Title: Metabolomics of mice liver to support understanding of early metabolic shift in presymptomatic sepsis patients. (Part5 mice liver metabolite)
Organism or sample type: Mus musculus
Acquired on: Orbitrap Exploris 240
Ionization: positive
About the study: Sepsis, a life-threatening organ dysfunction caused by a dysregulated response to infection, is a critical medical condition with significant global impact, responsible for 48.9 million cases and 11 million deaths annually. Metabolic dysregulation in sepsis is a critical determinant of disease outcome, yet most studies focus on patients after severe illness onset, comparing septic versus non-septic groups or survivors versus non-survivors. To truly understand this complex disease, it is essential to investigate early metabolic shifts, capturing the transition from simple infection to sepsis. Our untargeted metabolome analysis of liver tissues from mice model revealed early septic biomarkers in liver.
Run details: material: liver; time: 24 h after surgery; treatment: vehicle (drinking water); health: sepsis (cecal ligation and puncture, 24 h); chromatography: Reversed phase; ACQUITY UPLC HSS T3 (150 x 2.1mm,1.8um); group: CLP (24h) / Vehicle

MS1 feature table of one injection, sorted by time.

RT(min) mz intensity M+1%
7.27 861.490 4.5e5 -
7.27 861.740 4.3e5 -
7.27 689.392 3.9e5 -
7.27 90.977 2.0e5 -
7.28 88.021 9.9e5 -
7.28 151.112 6.8e5 -
7.28 133.101 4.5e5 -
7.28 223.130 4.3e5 -
7.28 202.144 4.3e5 -
7.28 684.799 3.6e5 -
7.28 93.070 3.3e5 -
7.28 304.894 1.6e5 -
7.29 225.043 4.8e5 -
7.29 171.102 4.6e5 -
7.29 183.102 3.6e5 -
7.29 837.460 3.5e5 -
7.29 123.117 2.9e5 -
7.30 171.138 3.4e5 -
7.30 195.138 3.1e5 -
7.30 163.977 2.4e5 -
7.33 155.107 7.6e5 -
7.33 83.085 5.3e5 -
7.33 195.099 5.1e5 -
7.34 781.462 1.2e6 -
7.34 808.321 4.5e5 -
7.36 783.636 1.1e6 -
7.36 783.498 1.0e6 -
7.37 839.533 1.2e6 -
7.37 839.604 9.5e5 -
7.37 734.589 6.2e5 -
7.38 783.702 9.6e5 -
7.39 782.176 1.0e6 -
7.39 866.769 7.2e5 -
7.39 839.680 6.4e5 -
7.39 830.948 4.2e5 -
7.40 885.196 1.3e6 -
7.40 885.484 1.3e6 -
7.40 758.666 1.3e6 -
7.40 758.417 1.1e6 -
7.40 688.711 9.9e5 -
7.40 774.424 7.9e5 -
7.40 833.617 5.0e5 -
7.41 805.189 1.3e6 -
7.41 885.054 1.2e6 -
7.41 805.066 1.1e6 -
7.42 806.022 7.4e5 -
7.45 811.187 5.9e5 -
7.47 309.227 1.1e6 -
7.47 203.086 6.9e5 -
7.55 240.079 1.2e6 -
7.56 212.165 1.2e6 -
7.57 158.027 9.4e5 -
7.58 83.085 4.7e5 -
7.58 170.118 2.3e5 -
7.59 159.065 1.0e6 -
7.59 268.188 9.4e5 -
7.60 95.085 2.6e5 -
7.62 185.117 4.9e5 -
7.63 216.196 7.8e5 -
7.63 225.110 6.2e5 -
7.63 439.278 5.1e5 -
7.63 238.179 4.0e5 -
7.63 107.070 2.6e5 -
7.64 483.304 7.9e5 -
7.64 505.317 7.7e5 -
7.65 381.254 1.2e6 -
7.65 527.330 8.8e5 -
7.66 683.880 1.4e6 -
7.66 820.455 1.3e6 -
7.66 683.212 1.3e6 -
7.66 205.143 1.2e6 -
7.66 223.133 1.0e6 -
7.66 820.657 8.0e5 -
7.66 205.122 6.9e5 -
7.67 257.222 1.3e6 -
7.67 241.141 5.4e5 -
7.67 186.149 5.3e5 -
7.67 169.122 2.8e5 -
7.68 337.116 7.6e5 -
7.68 315.134 6.9e5 -
7.68 384.296 6.0e5 -
7.68 144.138 5.0e5 -
7.68 367.269 4.5e5 -
7.69 163.075 7.8e5 -
7.69 201.148 2.9e5 -
7.73 273.110 6.1e5 -
7.74 495.224 1.1e6 -
7.74 299.062 8.1e5 -
7.75 199.180 4.6e5 -
7.75 822.909 3.2e5 -
7.76 242.212 1.1e6 -
7.76 107.049 9.7e5 -
7.76 227.212 7.1e5 -
7.76 249.149 6.7e5 -
7.76 95.085 6.6e5 -
7.76 151.148 3.1e5 -
7.77 109.101 9.2e5 -
7.77 235.133 5.4e5 -
7.77 314.850 2.8e5 -
7.78 255.158 4.3e5 -
